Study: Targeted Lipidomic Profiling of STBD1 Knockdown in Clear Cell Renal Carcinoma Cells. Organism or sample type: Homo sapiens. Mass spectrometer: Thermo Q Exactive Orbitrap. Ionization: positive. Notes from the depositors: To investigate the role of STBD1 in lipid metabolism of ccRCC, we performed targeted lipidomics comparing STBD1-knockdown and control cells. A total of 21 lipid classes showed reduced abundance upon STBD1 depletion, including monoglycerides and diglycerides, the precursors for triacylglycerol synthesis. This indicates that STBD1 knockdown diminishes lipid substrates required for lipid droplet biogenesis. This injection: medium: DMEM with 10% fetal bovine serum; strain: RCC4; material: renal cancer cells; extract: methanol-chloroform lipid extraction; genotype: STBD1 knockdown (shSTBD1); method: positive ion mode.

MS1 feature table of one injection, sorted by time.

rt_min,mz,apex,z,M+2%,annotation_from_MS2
9.11,736.5705,1.3e6,1,10,
9.13,768.5901,1.2e7,1,-,PC O-36:4; C44H82NO7P [M+H]+
9.13,711.5669,3.4e6,1,9,
9.13,790.5724,2.3e6,1,-,
9.13,740.5567,1.9e6,1,-,
9.16,816.5884,1.7e6,1,-,
9.18,742.5744,2.0e6,1,-,PC O-34:3; C42H80NO7P [M+H]+
9.21,724.5278,2.8e7,1,12,
9.21,718.5748,1.5e7,1,10,C40H80NO7P [M+H]+
9.21,794.6057,1.3e7,1,13,C46H84NO7P [M+H]+
9.21,605.5508,7.1e6,1,9,C39H73O4+
9.21,865.5806,1.6e6,1,14,
9.21,882.6069,1.5e6,1,-,
9.21,674.5124,1.3e6,1,-,
9.23,834.6012,1.4e7,1,-,C48H84NO8P [M+H]+
9.23,798.6007,4.1e6,1,13,C45H85NO8P+
9.23,820.6213,3.1e6,1,14,C48H86NO7P [M+H]+
9.23,746.5106,2.7e6,1,-,C41H74NNaO7P+
9.23,856.5832,1.4e6,1,-,
9.26,860.6167,2.0e6,1,-,
9.28,750.5433,1.6e7,1,-,
9.28,772.5274,1.8e6,1,-,C43H76NNaO7P+
9.31,731.6064,5.5e6,1,11,C41H84N2O6P+
9.31,730.5387,1.5e6,1,-,C40H77NO8P+
9.33,836.6162,1.3e7,1,15,
9.33,744.5901,1.1e7,1,10,
9.33,776.5592,2.0e6,1,-,
9.33,858.5983,1.9e6,1,-,
9.35,756.5516,8.6e6,1,-,
9.35,631.5665,1.4e6,1,-,C41H76O5 [M+H-H2O]+
9.38,734.5695,9.5e7,1,11,
9.41,782.5670,1.3e7,1,-,C42H82NNaO8P+
9.41,1494.1482,4.8e6,1,45,
9.43,862.6323,1.1e7,1,18,C50H88NO8P [M+H]+
9.43,726.5428,4.8e6,1,12,
9.43,1542.1458,2.1e6,1,66,
9.46,760.5854,7.1e8,1,13,C42H82NO8P [M+H]+
9.46,1520.1639,3.3e7,1,48,
9.46,790.5590,1.8e7,1,74,
9.46,610.1843,1.4e7,1,34,
